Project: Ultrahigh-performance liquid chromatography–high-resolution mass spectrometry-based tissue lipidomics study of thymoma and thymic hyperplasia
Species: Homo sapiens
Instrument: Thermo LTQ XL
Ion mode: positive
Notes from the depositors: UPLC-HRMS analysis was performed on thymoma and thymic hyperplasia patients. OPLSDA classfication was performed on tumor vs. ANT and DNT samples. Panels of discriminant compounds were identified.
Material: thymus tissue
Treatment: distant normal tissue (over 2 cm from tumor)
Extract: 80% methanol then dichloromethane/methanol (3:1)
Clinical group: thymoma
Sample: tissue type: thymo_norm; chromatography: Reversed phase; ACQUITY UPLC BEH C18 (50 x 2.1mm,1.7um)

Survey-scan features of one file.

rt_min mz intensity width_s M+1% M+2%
16.22 778.689 6.7e4 14 44 3
16.22 847.817 9.0e3 6 51 -
16.22 884.750 6.9e3 28 72 -
16.22 803.763 6.1e3 7 - -
16.22 808.724 6.0e3 14 - -
16.22 158.963 5.5e3 31 - -
16.22 198.667 4.3e3 8 - -
16.22 834.741 4.2e3 8 - -
16.23 948.856 7.3e3 18 66 -
16.23 856.718 5.3e3 7 56 -
16.23 910.801 4.0e3 18 - -
16.23 910.766 3.7e3 23 - -
16.25 325.219 9.4e3 89 - -
16.25 922.838 7.0e3 17 70 -
16.25 698.662 3.1e3 13 - -
16.25 694.610 2.9e3 7 - -
16.25 880.794 2.6e3 25 - -
16.27 832.735 3.9e4 9 54 -
16.27 804.704 3.6e4 14 45 -
16.27 632.630 1.1e4 23 51 -
16.27 870.733 8.8e3 12 - -
16.27 964.849 6.2e3 10 - -
16.27 882.751 5.2e3 5 - -
16.27 856.739 4.6e3 9 73 -
16.27 722.642 4.2e3 6 - -
16.27 352.247 3.9e3 78 - -
16.27 680.689 3.0e3 24 - -
16.27 618.100 2.6e3 7 - -
16.27 726.695 2.6e3 7 - -
16.29 974.812 1.7e4 5 62 31
16.29 464.371 5.2e3 25 - -
16.29 899.771 4.9e3 10 - -
16.29 925.780 4.5e3 6 - -
16.29 141.138 2.7e3 19 - -
16.30 771.643 4.4e3 13 - -
16.30 111.054 3.2e3 37 - -
16.30 884.774 3.1e3 8 - -
16.30 925.721 3.1e3 12 - -
16.30 618.615 2.8e3 36 - -
16.32 740.674 6.4e4 10 34 7
16.32 116.143 6.1e4 186 - -
16.32 287.073 2.9e3 48 - -
16.32 725.681 2.7e3 10 - -
16.34 797.659 7.9e3 9 47 -
16.34 144.065 7.2e3 31 - -
16.34 813.633 4.4e3 5 - -
16.34 800.745 2.6e3 8 - -
16.34 980.275 2.6e3 5 - -
16.36 823.675 6.7e3 12 - -
16.36 865.664 4.3e3 6 - -
16.36 772.647 3.2e3 7 - -
16.36 180.101 2.7e3 26 - -
16.37 849.691 1.1e4 7 53 -
16.37 748.715 3.4e3 14 - -
16.39 892.793 1.3e4 13 - -
16.39 830.720 5.8e3 13 55 -
16.39 307.054 3.6e3 129 - -
16.39 685.201 2.9e3 38 - -
16.41 1068.344 4.0e4 8 103 99
16.41 901.721 3.3e4 8 58 19
16.41 1097.378 1.2e4 7 69 53
16.41 953.832 6.7e3 8 - -
16.41 873.795 6.2e3 5 - -
16.41 716.615 2.4e3 12 - -
16.42 102.869 4.6e4 7 - -
16.42 917.695 1.5e4 8 56 18
16.42 785.783 8.4e3 10 66 -
16.42 1096.374 8.4e3 8 - -
16.42 969.831 6.0e3 5 72 -
16.42 871.729 5.5e3 9 - -
16.42 820.758 4.5e3 9 - -
16.42 830.840 4.0e3 11 73 -
16.42 938.815 3.9e3 5 56 -
16.42 712.680 2.6e3 14 - -
16.42 872.806 2.5e3 6 - -
16.42 315.362 2.4e3 23 - -
16.44 875.706 2.4e4 9 58 -
16.44 897.728 9.8e3 5 - -
16.44 820.719 7.5e3 7 - -
16.44 102.980 7.3e3 5 - -
16.44 898.826 6.3e3 7 - -
16.44 198.669 6.0e3 10 - -
16.44 429.241 4.0e3 14 - -
16.44 224.195 3.9e3 7 - -
16.44 618.105 3.7e3 14 - -
16.44 326.268 3.1e3 18 - -
16.44 980.858 3.0e3 10 72 -
16.44 139.049 3.0e3 14 - -
16.44 217.691 2.7e3 5 - -
16.44 995.843 2.6e3 5 - -
16.46 920.767 6.5e4 6 60 -
16.46 946.781 2.7e4 8 65 -
16.46 891.679 9.7e3 9 76 -
16.46 724.678 4.3e3 21 - -
16.46 792.729 4.1e3 9 - -
16.46 965.788 3.9e3 14 - -
16.46 724.715 3.6e3 19 - -
16.46 457.434 3.6e3 79 - -
16.46 811.798 3.3e3 9 - -
16.46 938.798 3.1e3 11 71 80
